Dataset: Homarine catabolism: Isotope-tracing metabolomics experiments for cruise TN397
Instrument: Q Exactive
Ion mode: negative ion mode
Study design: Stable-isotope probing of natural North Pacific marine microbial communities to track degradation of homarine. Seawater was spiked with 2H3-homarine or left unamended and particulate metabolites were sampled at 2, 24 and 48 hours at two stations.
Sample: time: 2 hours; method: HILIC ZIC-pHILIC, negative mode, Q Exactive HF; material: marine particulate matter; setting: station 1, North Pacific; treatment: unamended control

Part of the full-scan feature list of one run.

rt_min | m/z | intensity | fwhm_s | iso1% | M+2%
20.80 | 229.084 | 5.5e4 | 44 | - | -
20.80 | 155.036 | 5.4e4 | 46 | - | -
20.80 | 207.953 | 4.9e4 | 14 | - | -
20.80 | 213.087 | 4.1e4 | 6 | - | -
20.82 | 116.024 | 3.1e5 | 86 | - | -
20.82 | 120.019 | 1.9e5 | 35 | - | -
20.82 | 174.067 | 1.4e5 | 28 | - | -
20.82 | 188.057 | 1.0e5 | 9 | - | -
20.82 | 115.029 | 1.0e5 | 88 | - | -
20.82 | 135.019 | 8.1e4 | 23 | - | -
20.82 | 199.062 | 6.5e4 | 81 | - | -
20.82 | 153.030 | 5.3e4 | 22 | - | -
20.82 | 219.089 | 4.6e4 | 7 | - | -
20.82 | 100.998 | 4.5e4 | 5 | - | -
20.82 | 188.094 | 4.5e4 | 11 | - | -
20.82 | 213.089 | 4.0e4 | 6 | - | -
20.83 | 76.990 | 4.0e5 | 21 | - | -
20.83 | 69.008 | 3.7e5 | 73 | - | -
20.83 | 76.003 | 2.7e5 | 35 | - | -
20.83 | 114.019 | 1.8e5 | 28 | - | -
20.83 | 94.004 | 1.8e5 | 26 | - | -
20.83 | 126.030 | 9.0e4 | 38 | - | -
20.83 | 93.028 | 7.3e4 | 32 | - | -
20.83 | 102.019 | 5.5e4 | 33 | - | -
20.83 | 199.074 | 5.4e4 | 21 | - | -
20.85 | 61.027 | 9.3e4 | 26 | - | -
20.85 | 222.930 | 5.1e4 | 25 | - | -
20.85 | 149.082 | 3.9e4 | 8 | - | -
20.86 | 61.018 | 4.2e5 | 5 | - | -
20.86 | 211.912 | 5.9e4 | 6 | - | -
20.88 | 87.044 | 2.8e5 | 236 | - | -
20.88 | 77.013 | 5.4e4 | 7 | - | -
20.88 | 283.265 | 5.1e4 | 18 | - | -
20.88 | 126.019 | 5.0e4 | 55 | - | -
20.89 | 61.001 | 3.0e5 | 5 | - | -
20.89 | 61.009 | 9.6e4 | 26 | - | -
20.89 | 122.024 | 4.6e4 | 47 | - | -
20.91 | 93.019 | 8.8e4 | 14 | - | -
20.91 | 68.024 | 8.4e4 | 17 | - | -
20.91 | 165.041 | 7.2e4 | 123 | - | -
20.91 | 196.063 | 6.3e4 | 85 | - | -
20.91 | 157.011 | 6.0e4 | 36 | - | -
20.91 | 237.089 | 5.0e4 | 17 | - | -
20.91 | 144.020 | 4.8e4 | 28 | - | -
20.91 | 122.043 | 4.1e4 | 12 | - | -
20.92 | 110.043 | 1.8e5 | 67 | - | -
20.92 | 173.083 | 1.5e5 | 57 | - | -
20.92 | 162.078 | 9.6e4 | 19 | - | -
20.92 | 203.057 | 6.6e4 | 74 | - | -
20.92 | 61.043 | 5.2e4 | 5 | - | -
20.92 | 215.094 | 4.9e4 | 7 | - | -
20.92 | 218.105 | 4.7e4 | 14 | - | -
20.92 | 211.074 | 4.6e4 | 10 | - | -
20.94 | 162.067 | 3.4e5 | 103 | - | -
20.94 | 152.046 | 2.1e5 | 94 | - | -
20.94 | 94.029 | 2.1e5 | 121 | - | -
20.94 | 164.046 | 1.8e5 | 32 | - | -
20.94 | 117.020 | 1.3e5 | 19 | - | -
20.94 | 92.032 | 1.2e5 | 36 | - | -
20.94 | 210.078 | 8.9e4 | 50 | - | -
20.94 | 203.094 | 8.5e4 | 60 | - | -
20.94 | 109.941 | 7.5e4 | 86 | - | -
20.94 | 192.078 | 6.0e4 | 12 | - | -
20.94 | 156.041 | 5.6e4 | 26 | - | -
20.94 | 119.048 | 5.4e4 | 19 | - | -
20.94 | 226.073 | 5.0e4 | 19 | - | -
20.94 | 112.003 | 4.8e4 | 70 | - | -
20.94 | 164.057 | 4.6e4 | 27 | - | -
20.95 | 110.024 | 1.5e5 | 66 | - | -
20.95 | 94.004 | 1.2e5 | 5 | - | -
20.95 | 158.035 | 9.6e4 | 16 | - | -
20.99 | 131.061 | 4.0e4 | 12 | - | -
21.00 | 108.056 | 1.6e5 | 30 | - | -
21.00 | 79.029 | 1.2e5 | 22 | - | -
21.00 | 204.089 | 8.3e4 | 21 | - | -
21.00 | 148.062 | 7.4e4 | 57 | - | -
21.00 | 243.100 | 7.0e4 | 32 | - | -
21.00 | 218.068 | 5.5e4 | 39 | - | -
21.00 | 205.160 | 4.9e4 | 6 | - | -
21.02 | 146.072 | 1.8e5 | 47 | - | -
21.02 | 176.046 | 9.6e4 | 22 | - | -
21.02 | 207.088 | 5.6e4 | 75 | - | -
21.02 | 190.062 | 5.4e4 | 53 | - | -
21.02 | 219.089 | 5.1e4 | 8 | - | -
21.03 | 172.051 | 8.1e4 | 14 | - | -
21.03 | 82.960 | 6.5e4 | 50 | - | -
21.03 | 158.072 | 6.1e4 | 102 | - | -
21.03 | 135.038 | 5.7e4 | 38 | - | -
21.03 | 146.046 | 4.7e4 | 6 | - | -
21.03 | 240.089 | 4.0e4 | 7 | - | -
21.05 | 95.060 | 8.0e4 | 41 | - | -
21.05 | 136.014 | 6.8e4 | 15 | - | -
21.05 | 61.037 | 6.5e4 | 7 | - | -
21.05 | 108.032 | 4.0e4 | 19 | - | -
21.06 | 84.044 | 6.3e4 | 35 | - | -
21.06 | 168.041 | 5.9e4 | 13 | - | -
21.08 | 99.055 | 5.7e4 | 41 | - | -
21.08 | 211.912 | 4.8e4 | 11 | - | -
21.08 | 189.041 | 4.2e4 | 20 | - | -
21.08 | 178.073 | 3.9e4 | 9 | - | -
